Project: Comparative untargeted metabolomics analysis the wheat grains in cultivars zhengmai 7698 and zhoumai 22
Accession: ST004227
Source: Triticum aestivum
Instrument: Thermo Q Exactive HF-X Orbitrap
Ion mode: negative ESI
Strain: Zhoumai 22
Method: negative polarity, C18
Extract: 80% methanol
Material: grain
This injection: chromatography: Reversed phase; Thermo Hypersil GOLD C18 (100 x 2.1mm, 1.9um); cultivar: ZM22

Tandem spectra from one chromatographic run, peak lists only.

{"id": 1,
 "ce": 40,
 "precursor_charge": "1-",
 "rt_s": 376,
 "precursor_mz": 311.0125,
 "ions": [[118.9653, 0.079], [146.9601, 0.499], [174.9552, 1.000], [178.9917, 0.072], [202.9920, 0.158], [204.9890, 0.092], [216.9878, 0.061], [222.9996, 0.129], [230.9857, 0.094], [240.9880, 0.120], [242.9438, 0.081], [242.9901, 0.066], [250.9929, 0.235], [262.9968, 0.052], [271.0034, 0.222], [290.9909, 0.524], [291.0184, 0.057], [311.0161, 0.319]]}

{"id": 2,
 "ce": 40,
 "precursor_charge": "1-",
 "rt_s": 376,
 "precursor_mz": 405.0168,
 "ions": [[190.9933, 0.144], [209.0033, 0.119], [228.9892, 0.101], [240.9890, 1.000], [254.9874, 0.125], [257.0079, 0.140], [260.9950, 0.620], [276.9930, 0.297], [278.9879, 0.194], [281.0029, 0.727], [296.9995, 0.212], [301.0085, 0.377], [304.9892, 0.104], [324.9895, 0.477], [344.9932, 0.326], [359.2849, 0.155], [364.9984, 0.402], [384.9974, 0.409]]}

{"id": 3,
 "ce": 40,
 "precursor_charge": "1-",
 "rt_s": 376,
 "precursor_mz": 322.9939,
 "ions": [[95.0491, 0.167], [166.9942, 0.160], [171.1019, 0.263], [178.9921, 0.215], [198.9988, 0.169], [214.9925, 0.365], [216.9889, 0.594], [219.0059, 0.151], [234.9996, 0.287], [242.9864, 0.284], [252.9938, 0.145], [254.9898, 0.230], [255.0153, 0.152], [262.9927, 0.513], [282.9852, 0.474], [283.0117, 0.353], [302.9928, 1.000], [305.1758, 0.207]]}

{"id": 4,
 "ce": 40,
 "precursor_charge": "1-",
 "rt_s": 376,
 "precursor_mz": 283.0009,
 "ions": [[116.9946, 0.228], [128.9965, 0.142], [166.9920, 0.361], [178.9919, 0.184], [194.9873, 0.391], [202.9951, 0.248], [214.9922, 0.512], [215.9809, 0.118], [216.9891, 1.000], [222.9836, 0.198], [223.0030, 0.323], [234.9997, 0.270], [242.9915, 0.556], [243.0164, 0.154], [251.1110, 0.219], [254.9901, 0.289], [262.9984, 0.690], [263.0262, 0.176]]}

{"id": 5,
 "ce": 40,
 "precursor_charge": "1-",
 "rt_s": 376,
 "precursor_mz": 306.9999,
 "ions": [[102.9556, 0.353], [178.9921, 0.136], [185.1176, 0.208], [190.9926, 0.210], [206.9899, 0.097], [215.1819, 0.172], [216.9891, 0.267], [218.9863, 0.241], [226.9922, 0.383], [238.9924, 0.260], [240.9889, 0.226], [247.0005, 0.414], [259.0007, 0.117], [266.9912, 1.000], [267.0226, 0.121], [278.9912, 0.116], [286.9991, 0.584], [289.1809, 0.201]]}

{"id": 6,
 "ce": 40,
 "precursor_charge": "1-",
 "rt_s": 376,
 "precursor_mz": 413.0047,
 "ions": [[141.0660, 1.000], [214.0778, 0.188], [240.9883, 0.307], [264.9939, 0.198], [268.9885, 0.159], [271.1458, 0.410], [276.9947, 0.180], [288.9948, 0.222], [300.9787, 0.190], [302.9915, 0.145], [306.9873, 0.166], [309.0015, 0.146], [312.9966, 0.251], [324.9973, 0.196], [333.0009, 0.250], [352.9936, 0.497], [373.0008, 0.463], [393.0015, 0.457]]}

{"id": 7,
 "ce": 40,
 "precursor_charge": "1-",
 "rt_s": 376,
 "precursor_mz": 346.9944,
 "ions": [[68.9952, 0.113], [112.9859, 0.139], [116.9947, 0.137], [130.9916, 0.184], [190.9914, 0.216], [194.9905, 0.124], [202.9952, 0.125], [218.9867, 0.168], [223.0018, 0.108], [238.9919, 0.307], [240.9885, 0.560], [258.9993, 0.230], [266.9925, 0.256], [278.9914, 0.472], [286.9994, 0.286], [298.9989, 0.173], [306.9881, 1.000], [326.9952, 0.878]]}

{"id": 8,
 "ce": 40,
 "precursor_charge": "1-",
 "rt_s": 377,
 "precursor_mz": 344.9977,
 "ions": [[190.9924, 0.224], [209.0045, 0.122], [216.8878, 0.164], [218.9871, 0.157], [228.9883, 0.281], [238.9967, 0.136], [240.9926, 0.199], [247.2068, 0.146], [256.9882, 0.406], [264.9880, 1.000], [276.9946, 0.382], [278.9852, 0.243], [280.9877, 0.389], [284.9982, 0.817], [304.9961, 0.686], [309.2074, 0.225], [325.0002, 0.794], [327.2174, 0.359]]}

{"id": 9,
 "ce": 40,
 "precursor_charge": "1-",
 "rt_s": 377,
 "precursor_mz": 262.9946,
 "ions": [[116.9948, 0.103], [128.9949, 0.183], [132.9893, 0.094], [156.9900, 0.166], [166.9919, 0.298], [176.9949, 0.112], [178.9923, 0.200], [194.9872, 0.549], [195.0071, 0.097], [202.9923, 0.645], [203.0121, 0.097], [214.9926, 0.426], [219.1750, 0.190], [222.9829, 0.241], [223.0019, 0.857], [242.9906, 1.000], [243.0148, 0.508], [262.9973, 0.977]]}

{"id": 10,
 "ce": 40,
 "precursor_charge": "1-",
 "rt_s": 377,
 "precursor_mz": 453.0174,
 "ions": [[112.9844, 1.000], [180.9724, 0.214], [190.9947, 0.032], [213.7671, 0.213], [213.7921, 0.042], [240.9924, 0.056], [248.9604, 0.388], [288.9962, 0.053], [301.0097, 0.047], [316.9523, 0.044], [352.9941, 0.062], [373.0015, 0.062], [385.2280, 0.035], [392.9993, 0.065], [413.0002, 0.070], [433.0110, 0.068], [453.0139, 0.196]]}

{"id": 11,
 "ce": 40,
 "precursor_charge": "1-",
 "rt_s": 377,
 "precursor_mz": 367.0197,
 "ions": [[190.9928, 0.224], [202.9944, 0.240], [215.0274, 0.197], [216.9923, 0.188], [222.9991, 0.321], [238.9919, 0.280], [240.9883, 0.620], [243.0079, 0.206], [258.9996, 0.260], [263.0151, 0.200], [266.9916, 0.239], [278.9912, 0.434], [286.9926, 0.451], [298.9987, 0.174], [306.9877, 0.981], [326.9948, 0.945], [347.0001, 1.000], [352.0578, 0.233]]}

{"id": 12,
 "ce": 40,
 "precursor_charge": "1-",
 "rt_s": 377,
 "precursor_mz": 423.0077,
 "ions": [[228.9923, 0.136], [248.9999, 0.147], [274.9987, 0.199], [276.9956, 0.135], [278.9856, 1.000], [295.0044, 0.140], [298.9924, 0.752], [300.9879, 0.154], [314.9932, 0.247], [319.0000, 0.395], [323.0010, 0.172], [339.0098, 0.190], [342.9901, 0.398], [355.2557, 0.203], [362.9950, 0.438], [383.0024, 0.307], [402.9966, 0.452], [423.0099, 0.963]]}

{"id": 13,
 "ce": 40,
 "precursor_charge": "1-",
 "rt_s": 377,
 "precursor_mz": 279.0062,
 "ions": [[92.9946, 0.138], [96.9590, 0.224], [116.9945, 0.132], [130.9916, 0.089], [140.9950, 0.104], [142.9937, 0.073], [152.9966, 0.079], [190.9923, 0.542], [192.9895, 0.195], [202.9946, 0.076], [210.9990, 0.337], [211.1335, 0.134], [218.9868, 0.553], [228.9888, 0.091], [230.9878, 0.100], [231.0082, 0.274], [238.9931, 1.000], [259.0013, 0.816]]}

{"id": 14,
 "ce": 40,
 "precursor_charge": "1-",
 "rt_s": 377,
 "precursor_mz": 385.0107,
 "ions": [[112.9845, 1.000], [180.9725, 0.164], [216.1340, 0.041], [228.9888, 0.037], [240.9881, 0.072], [248.9603, 0.144], [260.9954, 0.040], [267.1965, 0.136], [276.9945, 0.067], [278.9911, 0.078], [281.0055, 0.048], [293.1751, 0.086], [296.9970, 0.042], [304.9910, 0.040], [316.9912, 0.039], [324.9968, 0.097], [344.9937, 0.079], [364.9955, 0.122]]}

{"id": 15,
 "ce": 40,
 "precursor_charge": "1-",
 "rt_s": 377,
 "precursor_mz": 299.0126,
 "ions": [[92.9944, 0.086], [116.9947, 0.185], [182.9890, 0.079], [190.9924, 0.206], [202.9919, 0.114], [204.9889, 0.107], [210.9986, 0.130], [215.8032, 0.103], [218.9869, 0.213], [228.9881, 0.081], [231.0102, 0.086], [232.9839, 0.184], [238.9926, 0.343], [248.9955, 0.078], [250.9918, 0.155], [259.0002, 0.321], [278.9909, 1.000], [282.9961, 0.162]]}

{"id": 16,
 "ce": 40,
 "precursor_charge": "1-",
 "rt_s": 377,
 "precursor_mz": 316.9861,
 "ions": [[112.9844, 1.000], [180.9724, 0.108], [228.9882, 0.070], [248.9579, 0.031], [248.9916, 0.034], [256.9817, 0.111], [266.9857, 0.069], [268.9812, 0.033], [276.9883, 0.117], [296.9889, 0.106]]}

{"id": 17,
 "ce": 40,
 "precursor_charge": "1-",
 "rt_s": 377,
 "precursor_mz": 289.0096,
 "ions": [[174.9549, 0.131], [178.9946, 0.131], [188.9984, 0.126], [200.9959, 0.298], [202.9924, 0.267], [204.9924, 0.131], [209.0026, 0.201], [221.0034, 0.226], [221.0816, 0.281], [221.1180, 0.260], [228.9926, 0.927], [229.0110, 0.291], [238.9930, 0.136], [240.9884, 1.000], [243.0998, 0.161], [248.9957, 0.836], [268.9883, 0.767], [269.0145, 0.332]]}

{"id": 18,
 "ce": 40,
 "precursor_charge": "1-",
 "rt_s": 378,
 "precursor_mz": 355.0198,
 "ions": [[190.9921, 0.301], [210.9987, 0.342], [214.0082, 0.390], [214.0344, 0.237], [216.9890, 0.216], [226.9921, 0.292], [228.9887, 0.420], [231.0057, 0.281], [240.9878, 0.212], [247.0008, 0.280], [266.9901, 0.527], [274.9937, 0.501], [286.9977, 0.233], [294.9861, 0.301], [295.0085, 0.406], [311.2588, 0.404], [314.9929, 1.000], [334.9913, 1.000]]}

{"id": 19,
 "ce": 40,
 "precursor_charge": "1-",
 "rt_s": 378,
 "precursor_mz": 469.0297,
 "ions": [[92.9950, 0.156], [112.9855, 0.172], [252.9928, 0.140], [264.9893, 1.000], [266.9877, 0.140], [278.9906, 0.208], [284.9958, 0.796], [292.9883, 0.154], [305.0025, 0.925], [325.0099, 0.674], [345.0178, 0.343], [348.9935, 0.165], [364.9859, 0.148], [368.9978, 0.259], [388.9987, 0.268], [408.9985, 0.283], [428.9987, 0.219], [449.0132, 0.288]]}

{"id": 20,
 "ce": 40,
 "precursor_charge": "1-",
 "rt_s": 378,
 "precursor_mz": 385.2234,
 "ions": [[112.9845, 1.000], [180.9723, 0.141], [216.7977, 0.055], [240.9878, 0.069], [248.9606, 0.139], [249.1114, 0.042], [260.9953, 0.047], [267.1966, 0.239], [276.9870, 0.066], [278.9838, 0.077], [281.0031, 0.040], [293.1758, 0.156], [296.9955, 0.044], [304.9804, 0.063], [324.9883, 0.120], [344.9855, 0.081], [364.9895, 0.104], [385.2219, 0.356]]}

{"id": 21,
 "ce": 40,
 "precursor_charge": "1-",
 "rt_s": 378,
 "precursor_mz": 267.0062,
 "ions": [[116.9944, 0.288], [128.9961, 0.073], [140.9945, 0.299], [176.9972, 0.086], [178.9918, 0.627], [190.9917, 0.148], [197.0050, 0.091], [198.9986, 0.292], [199.1331, 0.514], [206.9893, 0.503], [207.0077, 0.122], [213.9997, 0.336], [216.9886, 0.820], [218.9857, 0.229], [221.1154, 0.216], [226.9926, 0.953], [238.9928, 0.107], [247.0001, 1.000]]}

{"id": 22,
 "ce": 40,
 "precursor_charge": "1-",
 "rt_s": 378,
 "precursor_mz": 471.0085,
 "ions": [[112.9853, 0.176], [140.9968, 0.121], [216.2247, 0.265], [216.2508, 0.458], [216.9927, 0.162], [240.9907, 0.141], [262.9953, 0.124], [276.9926, 0.144], [278.9875, 0.188], [300.9793, 0.142], [314.9899, 0.138], [326.9901, 0.152], [350.9926, 0.147], [390.9952, 0.277], [411.0004, 0.260], [431.0064, 0.349], [451.0061, 0.365], [471.0118, 1.000]]}

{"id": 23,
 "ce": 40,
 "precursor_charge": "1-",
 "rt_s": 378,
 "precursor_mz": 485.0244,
 "ions": [[92.9950, 0.099], [112.9855, 0.155], [152.9976, 0.097], [178.9944, 0.089], [214.0346, 1.000], [214.9933, 0.087], [233.1176, 0.096], [252.9925, 0.204], [280.9862, 0.115], [288.9927, 0.087], [290.9882, 0.108], [300.9836, 0.149], [340.9859, 0.163], [384.9994, 0.100], [404.9843, 0.120], [424.9964, 0.109], [445.0028, 0.245], [465.0089, 0.116]]}

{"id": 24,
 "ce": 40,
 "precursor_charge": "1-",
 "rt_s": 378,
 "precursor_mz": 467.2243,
 "ions": [[112.9844, 0.730], [193.0860, 0.210], [214.9951, 0.182], [217.8933, 0.255], [217.9196, 0.179], [283.0031, 0.184], [300.9884, 0.188], [302.9913, 0.382], [322.9984, 0.297], [331.2498, 1.000], [343.0055, 0.234], [353.2311, 0.368], [366.9913, 0.183], [386.9954, 0.194], [399.2364, 0.709], [406.9991, 0.216], [427.0034, 0.293], [447.0101, 0.324]]}

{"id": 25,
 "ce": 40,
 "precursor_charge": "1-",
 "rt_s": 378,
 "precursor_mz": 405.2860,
 "ions": [[92.9949, 0.123], [238.9955, 0.121], [240.9884, 1.000], [254.9887, 0.199], [260.9959, 0.829], [268.9860, 0.125], [276.9941, 0.307], [278.9885, 0.162], [281.0022, 0.846], [296.9968, 0.196], [298.9955, 0.121], [301.0117, 0.307], [304.9898, 0.219], [316.9869, 0.142], [324.9970, 0.580], [344.9986, 0.409], [364.9995, 0.687], [384.9987, 0.718]]}

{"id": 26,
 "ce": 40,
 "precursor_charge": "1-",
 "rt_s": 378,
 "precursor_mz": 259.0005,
 "ions": [[68.9953, 0.097], [92.9947, 0.142], [102.9478, 0.142], [140.9949, 0.153], [142.9915, 0.226], [146.9376, 0.137], [152.9970, 0.092], [154.9919, 0.311], [174.9989, 0.167], [188.9971, 0.108], [190.9923, 0.727], [192.9888, 0.991], [199.0020, 0.112], [210.9997, 0.243], [218.9868, 0.682], [219.0082, 0.144], [230.9853, 0.527], [238.9931, 1.000]]}

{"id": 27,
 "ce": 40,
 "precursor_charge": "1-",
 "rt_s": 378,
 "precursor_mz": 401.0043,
 "ions": [[228.9884, 0.231], [252.9928, 0.127], [256.9877, 0.232], [264.9883, 0.241], [266.9900, 0.166], [276.9890, 0.221], [281.0826, 0.204], [290.9857, 0.266], [292.9901, 0.138], [296.9971, 0.188], [300.9961, 0.311], [312.9967, 0.162], [320.9943, 0.270], [332.2531, 0.303], [340.9904, 0.750], [360.9983, 0.399], [381.0019, 0.452], [401.0054, 1.000]]}

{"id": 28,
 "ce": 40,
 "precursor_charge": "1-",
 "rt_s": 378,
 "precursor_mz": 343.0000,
 "ions": [[112.9843, 0.145], [134.0364, 0.155], [178.0270, 0.135], [193.0501, 0.205], [201.1131, 0.162], [214.9920, 0.241], [216.9888, 0.272], [228.9890, 0.158], [234.9993, 0.229], [242.9907, 0.156], [252.9930, 0.150], [256.9838, 0.193], [262.9923, 0.363], [283.0056, 0.417], [294.9862, 0.137], [302.9920, 1.000], [322.9983, 0.832], [342.9960, 0.935]]}

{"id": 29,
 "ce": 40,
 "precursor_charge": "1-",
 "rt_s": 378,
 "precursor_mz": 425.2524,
 "ions": [[57.0334, 0.127], [85.0650, 0.133], [112.9844, 0.132], [211.1703, 0.104], [216.8827, 0.124], [243.1003, 0.157], [276.9870, 0.104], [289.1076, 0.091], [311.0900, 0.093], [313.2747, 0.229], [324.9871, 0.114], [344.9895, 0.110], [357.2650, 1.000], [364.9920, 0.206], [379.2493, 0.119], [384.9910, 0.208], [404.9959, 0.189], [425.2538, 0.825]]}

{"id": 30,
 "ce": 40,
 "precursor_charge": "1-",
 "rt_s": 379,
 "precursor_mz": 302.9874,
 "ions": [[92.9948, 0.166], [116.9946, 0.161], [146.9881, 0.081], [154.9922, 0.132], [166.9917, 0.185], [178.9918, 0.137], [198.9988, 0.099], [202.9949, 0.082], [214.9921, 0.316], [216.9889, 0.935], [223.0002, 0.145], [235.0003, 0.219], [236.9950, 0.109], [242.9906, 0.218], [254.9900, 0.347], [262.9976, 0.448], [282.9860, 1.000], [283.0161, 0.255]]}

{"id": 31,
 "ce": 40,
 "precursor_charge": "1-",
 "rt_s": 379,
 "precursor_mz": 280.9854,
 "ions": [[96.9590, 0.114], [116.9946, 0.254], [128.9948, 0.089], [144.9895, 0.085], [164.9953, 0.102], [166.9919, 0.167], [194.9871, 0.126], [200.9957, 0.100], [204.9890, 0.212], [214.7996, 0.176], [219.1752, 0.224], [221.0051, 0.152], [232.9822, 0.252], [240.9883, 1.000], [252.9887, 0.105], [260.9987, 0.515], [263.1654, 0.196], [280.9875, 0.761]]}

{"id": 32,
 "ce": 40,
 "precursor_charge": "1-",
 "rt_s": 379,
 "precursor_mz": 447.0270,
 "ions": [[146.9601, 0.443], [174.9554, 1.000], [235.0020, 0.103], [242.9435, 0.420], [243.0998, 0.560], [262.9926, 0.138], [283.0012, 0.153], [290.9915, 0.093], [300.9957, 0.166], [303.0112, 0.087], [311.0873, 0.337], [338.9962, 0.089], [346.9988, 0.083], [366.9946, 0.134], [379.0789, 0.087], [386.9994, 0.120], [407.0093, 0.110], [427.0057, 0.151]]}

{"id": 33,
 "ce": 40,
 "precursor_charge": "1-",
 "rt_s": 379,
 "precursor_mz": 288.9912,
 "ions": [[59.0127, 0.161], [149.0963, 0.109], [177.1278, 0.086], [200.9961, 0.065], [202.9924, 0.058], [209.0046, 0.044], [221.0057, 0.053], [221.0839, 0.046], [221.1180, 1.000], [228.9882, 0.189], [229.0105, 0.047], [240.9883, 0.199], [243.1002, 0.854], [248.9960, 0.182], [261.1115, 0.056], [268.9885, 0.184], [269.0152, 0.051], [288.9955, 0.466]]}

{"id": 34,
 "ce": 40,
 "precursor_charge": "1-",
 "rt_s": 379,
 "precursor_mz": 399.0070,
 "ions": [[193.0839, 0.104], [214.9946, 0.051], [235.0014, 0.045], [240.9886, 0.057], [252.9924, 0.061], [290.9910, 0.133], [298.9924, 0.061], [313.2393, 0.065], [318.9879, 0.121], [330.2367, 0.072], [330.9895, 0.044], [331.2491, 1.000], [338.9946, 0.167], [351.2195, 0.049], [353.2310, 0.321], [358.9909, 0.163], [378.9992, 0.192], [399.0041, 0.356]]}

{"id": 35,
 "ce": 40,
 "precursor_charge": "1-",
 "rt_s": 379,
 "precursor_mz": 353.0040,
 "ions": [[178.9922, 0.321], [193.0837, 0.574], [215.8869, 0.261], [215.9141, 0.224], [216.9884, 0.507], [224.9990, 0.215], [226.9928, 0.243], [228.9884, 0.461], [244.9867, 0.235], [248.9952, 0.311], [252.9923, 0.277], [264.9875, 0.923], [266.9861, 0.987], [273.0000, 0.260], [284.9985, 0.387], [292.9893, 0.838], [312.9968, 1.000], [332.9961, 0.819]]}

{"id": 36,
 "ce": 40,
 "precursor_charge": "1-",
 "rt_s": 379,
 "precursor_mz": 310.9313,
 "ions": [[118.9652, 0.050], [146.9603, 0.264], [174.9554, 0.509], [175.1121, 0.065], [178.9918, 0.040], [202.9922, 0.078], [222.9991, 0.058], [230.9861, 0.054], [240.9884, 0.062], [242.1759, 0.059], [242.9439, 0.044], [243.1001, 1.000], [250.9930, 0.124], [261.1107, 0.075], [264.1585, 0.100], [271.0035, 0.106], [290.9825, 0.266], [292.2002, 0.085]]}

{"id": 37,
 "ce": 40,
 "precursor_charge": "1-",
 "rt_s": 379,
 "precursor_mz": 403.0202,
 "ions": [[190.9946, 0.285], [226.9952, 0.296], [228.9924, 0.348], [238.9961, 0.279], [266.9911, 0.343], [274.9977, 0.350], [276.9937, 0.291], [278.9905, 0.557], [298.9976, 0.415], [300.9969, 0.391], [302.9925, 0.625], [314.9926, 0.754], [322.9918, 0.653], [329.2393, 0.279], [334.9971, 0.296], [342.9899, 0.890], [362.9980, 0.977], [382.9923, 1.000]]}

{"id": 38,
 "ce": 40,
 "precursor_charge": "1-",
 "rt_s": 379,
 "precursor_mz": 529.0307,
 "ions": [[112.9854, 0.151], [214.1963, 0.098], [214.2208, 1.000], [252.9919, 0.086], [276.9925, 0.196], [296.9979, 0.133], [300.9934, 0.332], [304.9871, 0.097], [305.0244, 0.108], [324.9949, 0.224], [345.0008, 0.198], [365.0049, 0.125], [385.0115, 0.088], [405.0164, 0.094], [429.0007, 0.156], [438.9798, 0.086], [469.0130, 0.223], [509.0159, 0.201]]}

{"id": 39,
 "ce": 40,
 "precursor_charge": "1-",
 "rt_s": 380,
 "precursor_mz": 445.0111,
 "ions": [[112.9859, 0.214], [252.9892, 0.298], [273.0005, 0.172], [276.9936, 0.164], [288.9940, 0.149], [290.9907, 0.182], [300.9898, 0.284], [304.9877, 0.146], [320.9998, 0.156], [329.2393, 0.239], [344.9960, 0.173], [364.9937, 0.283], [377.2010, 0.219], [385.0017, 0.304], [399.3285, 0.140], [405.0026, 0.333], [424.9984, 0.516], [445.0134, 1.000]]}

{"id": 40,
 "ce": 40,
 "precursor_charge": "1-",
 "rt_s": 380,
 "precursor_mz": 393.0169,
 "ions": [[214.0670, 0.930], [240.9883, 0.343], [256.9876, 0.252], [264.9935, 0.550], [266.9911, 0.238], [276.9881, 0.257], [288.9953, 0.222], [292.9888, 0.394], [300.9964, 0.277], [302.9918, 0.222], [306.9877, 0.205], [312.9887, 0.564], [324.9955, 0.192], [325.2011, 0.702], [332.9948, 0.677], [352.9939, 1.000], [373.0008, 0.879], [375.2706, 0.223]]}

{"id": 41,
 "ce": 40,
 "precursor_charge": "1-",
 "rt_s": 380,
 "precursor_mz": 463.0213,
 "ions": [[78.9584, 0.362], [110.9754, 0.312], [112.9845, 0.407], [146.9387, 0.229], [152.9949, 0.659], [190.9300, 0.239], [213.7852, 0.516], [213.8112, 1.000], [259.0019, 0.236], [290.9909, 0.366], [300.9963, 0.478], [327.2216, 0.297], [349.2033, 0.231], [395.2091, 0.334], [403.0006, 0.351], [416.3262, 0.329], [422.9899, 0.433], [442.9936, 0.494]]}

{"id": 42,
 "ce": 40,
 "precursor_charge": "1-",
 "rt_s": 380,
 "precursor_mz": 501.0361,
 "ions": [[57.0334, 1.000], [59.0127, 0.265], [99.0440, 0.596], [101.0233, 0.286], [143.0357, 0.044], [213.1876, 0.051], [213.7789, 0.149], [213.8200, 0.080], [276.9941, 0.069], [279.2376, 0.076], [290.9901, 0.033], [297.0014, 0.093], [300.9796, 0.046], [317.0066, 0.050], [337.0099, 0.069], [357.0204, 0.050], [357.2651, 0.283], [396.9920, 0.034]]}

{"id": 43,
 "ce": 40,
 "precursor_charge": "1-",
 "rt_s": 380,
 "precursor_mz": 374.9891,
 "ions": [[102.9557, 0.345], [112.9845, 0.270], [215.1968, 0.366], [225.1247, 0.521], [232.1094, 0.471], [237.1252, 0.239], [240.9886, 0.309], [245.1901, 0.307], [266.9910, 0.272], [268.9881, 0.269], [274.9936, 0.248], [295.0019, 0.243], [306.9879, 0.291], [314.9922, 1.000], [315.2538, 0.522], [329.1728, 0.253], [334.9959, 0.792], [354.9933, 0.786]]}

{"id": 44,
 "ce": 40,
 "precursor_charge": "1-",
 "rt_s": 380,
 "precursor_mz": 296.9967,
 "ions": [[116.9948, 0.071], [132.9897, 0.047], [140.9948, 0.078], [178.9918, 0.071], [180.9890, 0.148], [188.9966, 0.041], [190.9921, 0.127], [209.0023, 0.074], [215.8195, 0.068], [226.9925, 0.058], [228.9885, 0.406], [230.9857, 0.053], [236.9942, 0.049], [248.9967, 0.227], [256.9828, 0.606], [268.9810, 0.041], [276.9889, 0.499], [296.9971, 1.000]]}

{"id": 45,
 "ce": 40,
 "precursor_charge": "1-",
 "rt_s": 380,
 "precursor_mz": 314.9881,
 "ions": [[68.9945, 0.659], [110.9746, 0.139], [112.9845, 0.859], [140.9949, 0.146], [178.9922, 0.341], [190.9929, 0.131], [206.9893, 0.143], [215.9667, 0.300], [216.9891, 0.283], [226.9916, 0.353], [228.9889, 0.575], [244.9830, 0.214], [247.0006, 0.297], [254.9910, 0.244], [266.9852, 1.000], [274.9984, 0.461], [294.9861, 0.837], [295.0181, 0.198]]}

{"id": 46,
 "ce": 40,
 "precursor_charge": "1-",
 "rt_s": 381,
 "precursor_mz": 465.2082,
 "ions": [[112.9845, 1.000], [152.9949, 0.220], [193.0844, 0.219], [215.9073, 0.301], [221.1173, 0.455], [233.1153, 0.557], [243.0999, 0.824], [252.9883, 0.225], [280.9883, 0.238], [300.9952, 0.424], [321.0018, 0.281], [329.2337, 0.867], [341.0041, 0.229], [351.2157, 0.873], [397.2208, 0.828], [404.9964, 0.226], [424.9969, 0.256], [444.9984, 0.353]]}

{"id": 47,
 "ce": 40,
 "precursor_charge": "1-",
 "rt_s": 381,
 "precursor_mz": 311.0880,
 "ions": [[118.9651, 0.033], [146.9603, 0.218], [174.9555, 0.394], [175.1122, 0.067], [202.9920, 0.062], [204.9887, 0.032], [213.1855, 0.036], [222.9990, 0.052], [230.9906, 0.047], [240.9890, 0.049], [242.9449, 0.032], [243.0734, 0.040], [243.1002, 1.000], [250.9930, 0.095], [261.1108, 0.062], [271.0028, 0.078], [290.9924, 0.184], [311.0926, 0.191]]}

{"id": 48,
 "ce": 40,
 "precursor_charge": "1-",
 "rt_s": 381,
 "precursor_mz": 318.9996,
 "ions": [[116.9947, 0.357], [154.9920, 0.140], [166.9919, 0.151], [182.9879, 0.167], [190.9943, 0.149], [202.9928, 0.196], [204.9889, 0.338], [215.9963, 0.124], [218.9899, 0.125], [232.9840, 0.456], [238.9922, 0.289], [250.9926, 0.227], [254.9853, 0.239], [259.0016, 0.292], [270.9848, 0.128], [278.9909, 1.000], [290.9854, 0.261], [298.9936, 0.708]]}

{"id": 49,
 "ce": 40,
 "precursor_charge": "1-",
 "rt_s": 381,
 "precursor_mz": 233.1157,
 "ions": [[116.9946, 0.161], [136.9325, 0.016], [154.9932, 0.013], [163.1136, 0.019], [164.9271, 0.026], [164.9954, 0.046], [165.1276, 0.226], [166.9918, 0.128], [173.0031, 0.022], [185.0018, 0.054], [192.9916, 0.023], [193.0085, 0.028], [204.9890, 0.122], [205.1213, 0.025], [212.9960, 0.080], [213.0196, 0.028], [231.1005, 0.023], [233.1156, 1.000]]}

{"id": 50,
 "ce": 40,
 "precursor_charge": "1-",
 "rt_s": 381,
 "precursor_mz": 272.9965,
 "ions": [[116.9946, 0.189], [140.9948, 0.079], [164.9959, 0.068], [166.9920, 0.207], [178.9918, 0.077], [185.0015, 0.110], [202.9924, 0.097], [204.9919, 0.213], [205.0105, 0.090], [212.9968, 0.147], [216.9888, 0.087], [222.9989, 0.071], [232.9873, 0.541], [233.0077, 0.178], [241.0503, 0.162], [244.9831, 0.087], [252.9937, 0.741], [272.9957, 1.000]]}

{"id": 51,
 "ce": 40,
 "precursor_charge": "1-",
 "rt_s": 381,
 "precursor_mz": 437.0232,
 "ions": [[192.9917, 0.228], [216.9923, 0.283], [240.9921, 0.245], [243.1043, 0.251], [252.9881, 0.943], [266.9874, 0.486], [272.9951, 1.000], [288.9951, 0.304], [290.9909, 0.360], [293.0037, 0.731], [313.0097, 0.743], [316.9915, 0.310], [333.0215, 0.222], [336.9977, 0.532], [356.9962, 0.468], [376.9961, 0.719], [397.0014, 0.559], [417.0108, 0.703]]}

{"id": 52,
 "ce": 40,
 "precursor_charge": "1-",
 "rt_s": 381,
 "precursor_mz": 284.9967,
 "ions": [[116.9961, 0.077], [140.9967, 0.064], [154.9915, 0.071], [166.9942, 0.062], [176.9962, 0.070], [178.9919, 0.458], [194.9900, 0.063], [197.0025, 0.107], [214.9930, 0.092], [216.0183, 0.099], [216.9887, 0.687], [224.9962, 0.139], [236.9993, 0.077], [244.9878, 0.732], [245.0159, 0.103], [256.9882, 0.084], [264.9945, 1.000], [284.9965, 1.000]]}

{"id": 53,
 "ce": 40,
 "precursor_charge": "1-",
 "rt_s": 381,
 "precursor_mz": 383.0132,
 "ions": [[110.9759, 0.180], [215.9277, 0.430], [226.9929, 0.227], [228.9882, 0.379], [235.0022, 0.185], [238.9930, 0.270], [247.0029, 0.196], [256.9885, 0.323], [258.9995, 0.217], [262.9977, 0.187], [266.9911, 0.266], [274.9995, 0.212], [282.9992, 0.272], [302.9930, 1.000], [314.9929, 0.443], [322.9915, 0.833], [342.9954, 0.796], [363.0027, 0.954]]}

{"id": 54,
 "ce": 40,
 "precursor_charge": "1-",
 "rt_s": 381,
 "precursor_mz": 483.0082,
 "ions": [[215.0649, 0.677], [215.0914, 0.384], [252.9923, 0.334], [259.0021, 0.298], [279.0053, 0.509], [290.9911, 0.522], [299.0154, 0.315], [300.9993, 0.374], [318.9859, 0.373], [319.0213, 0.329], [338.9912, 0.500], [339.0296, 0.318], [358.9977, 0.334], [402.9919, 0.283], [422.9954, 0.293], [443.0032, 0.346], [463.0122, 0.589], [483.0147, 1.000]]}

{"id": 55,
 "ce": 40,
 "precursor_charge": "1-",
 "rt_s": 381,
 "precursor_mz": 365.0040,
 "ions": [[92.9952, 0.171], [190.9939, 0.221], [215.0566, 0.256], [218.9899, 0.180], [228.9875, 0.436], [238.9927, 0.277], [240.9873, 0.358], [256.9870, 0.343], [264.9925, 0.515], [266.9845, 0.302], [276.9931, 0.591], [278.9844, 0.732], [284.9993, 0.410], [296.9946, 0.329], [304.9921, 0.579], [316.9891, 0.377], [324.9982, 1.000], [344.9875, 0.820]]}

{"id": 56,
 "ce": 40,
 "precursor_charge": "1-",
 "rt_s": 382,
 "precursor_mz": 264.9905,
 "ions": [[96.9589, 0.140], [116.9947, 0.041], [128.9947, 0.058], [166.9914, 0.031], [176.9960, 0.048], [178.9919, 0.282], [194.9874, 0.054], [197.0023, 0.061], [204.9894, 0.041], [205.0107, 0.026], [214.9916, 0.052], [215.7815, 0.038], [215.8083, 0.029], [216.9888, 0.512], [224.9959, 0.071], [236.9989, 0.022], [244.9825, 0.486], [264.9884, 1.000]]}

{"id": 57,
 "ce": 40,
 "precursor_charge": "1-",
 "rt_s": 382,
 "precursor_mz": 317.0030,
 "ions": [[112.9845, 1.000], [180.9725, 0.105], [228.9886, 0.086], [248.9920, 0.044], [249.1108, 0.075], [256.9822, 0.112], [266.9857, 0.069], [276.9883, 0.109], [296.9958, 0.123]]}

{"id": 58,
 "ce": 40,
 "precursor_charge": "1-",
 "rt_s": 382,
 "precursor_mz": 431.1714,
 "ions": [[116.9958, 0.244], [190.9951, 0.252], [218.9891, 0.208], [226.9956, 0.258], [240.9919, 0.343], [247.0017, 0.324], [264.9879, 0.406], [267.0084, 0.279], [274.9977, 0.249], [278.9885, 0.241], [287.0138, 0.288], [302.9920, 0.580], [306.9865, 0.295], [330.9899, 0.433], [350.9955, 0.671], [370.9987, 0.725], [390.9961, 1.000], [411.0034, 0.916]]}

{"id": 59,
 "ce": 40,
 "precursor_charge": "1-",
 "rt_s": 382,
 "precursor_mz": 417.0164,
 "ions": [[202.9951, 0.201], [214.9921, 0.827], [240.9883, 0.438], [252.9878, 0.409], [266.9905, 0.234], [268.9868, 0.236], [272.9960, 0.477], [288.9948, 0.447], [290.9860, 0.746], [293.0059, 0.275], [308.9958, 0.319], [313.0119, 0.236], [316.9918, 0.354], [328.9923, 0.287], [336.9984, 0.733], [356.9947, 0.655], [376.9958, 0.737], [397.0021, 1.000]]}

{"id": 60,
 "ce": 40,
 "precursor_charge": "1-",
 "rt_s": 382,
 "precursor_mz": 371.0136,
 "ions": [[92.9945, 0.260], [214.9921, 0.324], [216.9892, 0.441], [227.1653, 0.463], [242.9861, 0.251], [244.9876, 0.226], [262.9920, 0.357], [264.9885, 0.396], [266.9907, 0.463], [270.9998, 0.334], [283.0041, 0.226], [290.9924, 0.784], [302.9914, 0.713], [304.9887, 0.232], [310.9930, 0.635], [327.2542, 0.260], [330.9911, 0.737], [350.9961, 1.000]]}

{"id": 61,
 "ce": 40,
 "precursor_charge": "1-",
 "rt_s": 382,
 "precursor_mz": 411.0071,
 "ions": [[215.0347, 0.177], [215.0611, 0.236], [226.9956, 0.120], [228.9911, 0.114], [240.9917, 0.096], [247.0019, 0.115], [262.9970, 0.112], [264.9935, 0.179], [290.9927, 0.093], [302.9914, 0.365], [310.9996, 0.131], [323.0004, 0.113], [330.9895, 0.295], [342.9888, 0.086], [350.9952, 0.419], [370.9898, 0.400], [390.9998, 0.465], [411.0059, 1.000]]}

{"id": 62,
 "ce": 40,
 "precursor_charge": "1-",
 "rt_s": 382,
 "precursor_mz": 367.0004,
 "ions": [[116.9957, 0.168], [202.9924, 0.188], [214.1708, 0.428], [214.1972, 0.171], [223.0007, 0.170], [238.9916, 0.280], [240.9888, 0.576], [258.9992, 0.240], [263.0140, 0.173], [266.9912, 0.171], [276.9937, 0.148], [278.9904, 0.418], [286.9990, 0.317], [290.9901, 0.150], [301.0072, 0.144], [306.9870, 0.691], [326.9932, 1.000], [346.9991, 0.883]]}

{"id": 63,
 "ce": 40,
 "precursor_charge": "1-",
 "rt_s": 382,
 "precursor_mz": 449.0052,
 "ions": [[213.9669, 0.786], [228.9919, 0.121], [240.9925, 0.140], [260.9989, 0.131], [264.9933, 0.256], [285.0005, 0.201], [300.9991, 0.355], [302.9922, 0.151], [305.0048, 0.160], [320.9997, 0.177], [325.0042, 0.118], [340.9911, 0.156], [348.9911, 0.242], [368.9951, 0.259], [388.9991, 0.309], [409.0053, 0.242], [429.0071, 0.419], [449.0009, 1.000]]}

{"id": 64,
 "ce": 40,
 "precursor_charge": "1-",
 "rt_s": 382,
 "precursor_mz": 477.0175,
 "ions": [[247.0001, 0.139], [264.9923, 0.235], [288.9919, 0.136], [292.9860, 0.128], [301.0016, 0.142], [302.9889, 0.190], [305.0071, 0.149], [312.9939, 0.192], [326.9897, 0.123], [328.9865, 0.155], [333.0002, 0.219], [373.0135, 0.188], [376.9932, 0.315], [396.9885, 0.361], [416.9960, 0.288], [437.0026, 0.295], [457.0084, 0.325], [477.0155, 1.000]]}

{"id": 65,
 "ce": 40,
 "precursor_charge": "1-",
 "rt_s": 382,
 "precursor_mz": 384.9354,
 "ions": [[112.9845, 1.000], [180.9725, 0.152], [228.9924, 0.046], [240.9882, 0.070], [248.9603, 0.148], [249.1105, 0.055], [260.9964, 0.035], [267.1962, 0.077], [276.9941, 0.089], [278.9908, 0.102], [281.0046, 0.043], [293.1751, 0.059], [296.9954, 0.043], [304.9918, 0.043], [316.9923, 0.046], [324.9977, 0.114], [344.9936, 0.103], [364.9977, 0.144]]}

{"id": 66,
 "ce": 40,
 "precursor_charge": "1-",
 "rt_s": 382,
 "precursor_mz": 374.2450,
 "ions": [[214.9365, 0.013], [214.9633, 0.007], [232.1089, 0.062], [289.1789, 0.014], [290.1880, 0.020], [300.9818, 0.006], [316.1667, 0.010], [358.2209, 0.008], [374.2449, 1.000]]}

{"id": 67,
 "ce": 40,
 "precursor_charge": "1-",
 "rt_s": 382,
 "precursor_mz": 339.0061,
 "ions": [[92.9947, 0.220], [116.9946, 0.225], [202.9925, 0.289], [204.9887, 0.159], [215.1142, 0.171], [215.1407, 0.195], [222.9973, 0.179], [230.9859, 0.228], [232.9829, 0.163], [238.9911, 0.264], [250.9924, 0.422], [254.9895, 0.218], [259.0002, 0.318], [271.0021, 0.218], [278.9908, 0.990], [290.9851, 0.589], [298.9983, 1.000], [318.9910, 0.741]]}

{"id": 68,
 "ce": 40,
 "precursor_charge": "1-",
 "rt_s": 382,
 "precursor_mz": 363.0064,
 "ions": [[158.9773, 0.226], [178.9926, 0.111], [190.9952, 0.092], [214.9925, 0.116], [226.9958, 0.121], [228.9882, 0.145], [235.0017, 0.086], [252.9930, 0.105], [256.9881, 0.202], [262.9977, 0.198], [266.9905, 0.121], [274.9987, 0.134], [282.9993, 0.248], [294.9859, 0.112], [302.9919, 1.000], [314.9927, 0.165], [322.9914, 0.829], [342.9984, 0.613]]}

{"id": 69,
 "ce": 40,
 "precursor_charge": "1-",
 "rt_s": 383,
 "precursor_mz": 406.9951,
 "ions": [[68.9951, 0.155], [92.9947, 0.310], [240.9921, 0.167], [250.9972, 0.237], [252.9893, 0.306], [266.9892, 0.151], [276.9932, 0.234], [280.9894, 0.183], [286.9973, 0.187], [290.9860, 0.388], [298.9993, 0.210], [307.0019, 0.224], [318.9876, 0.277], [326.9925, 0.954], [338.9939, 0.220], [346.9895, 0.738], [366.9941, 0.942], [387.0025, 1.000]]}

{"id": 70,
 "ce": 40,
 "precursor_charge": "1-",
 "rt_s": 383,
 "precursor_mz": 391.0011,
 "ions": [[214.9954, 0.111], [216.9885, 0.176], [262.9977, 0.131], [264.9879, 0.158], [266.9860, 0.508], [283.0026, 0.107], [286.9924, 0.301], [290.9927, 0.119], [302.9912, 0.393], [304.9894, 0.098], [306.9998, 0.123], [310.9941, 0.168], [330.9888, 0.397], [331.2488, 0.161], [345.1375, 0.355], [350.9946, 0.457], [370.9996, 0.447], [391.0031, 1.000]]}

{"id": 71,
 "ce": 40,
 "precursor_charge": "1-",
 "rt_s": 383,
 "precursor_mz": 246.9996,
 "ions": [[108.9907, 0.023], [110.9758, 0.024], [128.9960, 0.026], [130.9915, 0.051], [140.9947, 0.127], [150.9550, 0.025], [156.9921, 0.022], [159.0065, 0.026], [161.0032, 0.024], [176.9959, 0.046], [178.9919, 0.369], [179.0705, 0.072], [180.9893, 0.031], [198.9985, 0.201], [206.9869, 0.281], [207.0054, 0.041], [226.9930, 0.480], [246.9998, 1.000]]}

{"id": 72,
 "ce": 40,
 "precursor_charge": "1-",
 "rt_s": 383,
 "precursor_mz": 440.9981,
 "ions": [[112.9853, 0.195], [174.9553, 0.308], [213.9915, 1.000], [264.9925, 0.252], [266.9863, 0.416], [304.9184, 0.235], [312.9962, 0.201], [314.9928, 0.238], [316.9815, 0.493], [333.0010, 0.209], [336.9880, 0.367], [340.9948, 0.234], [352.9931, 0.239], [356.9989, 0.178], [360.9909, 0.288], [380.9893, 0.425], [400.9967, 0.419], [420.9969, 0.542]]}

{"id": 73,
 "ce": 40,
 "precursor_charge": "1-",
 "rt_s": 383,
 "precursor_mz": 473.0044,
 "ions": [[214.0415, 0.675], [214.0679, 0.327], [252.9913, 0.142], [276.9900, 0.131], [278.9891, 0.169], [301.0022, 0.324], [326.9904, 0.228], [328.9821, 0.679], [348.9879, 0.477], [352.9913, 0.194], [364.9919, 0.124], [368.9997, 0.285], [372.9925, 0.140], [392.9890, 0.264], [412.9980, 0.258], [432.9944, 0.269], [452.9980, 0.411], [473.0008, 1.000]]}

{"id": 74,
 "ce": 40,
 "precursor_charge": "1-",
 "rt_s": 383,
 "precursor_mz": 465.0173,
 "ions": [[96.9597, 0.203], [112.9846, 0.943], [171.1037, 0.214], [193.0840, 0.361], [233.1160, 0.401], [252.9871, 0.343], [280.9885, 0.196], [300.9939, 0.547], [320.9959, 0.313], [329.2338, 1.000], [341.0048, 0.302], [351.2147, 0.654], [364.9911, 0.240], [384.9997, 0.204], [397.2204, 0.873], [404.9899, 0.274], [425.0038, 0.327], [445.0119, 0.302]]}
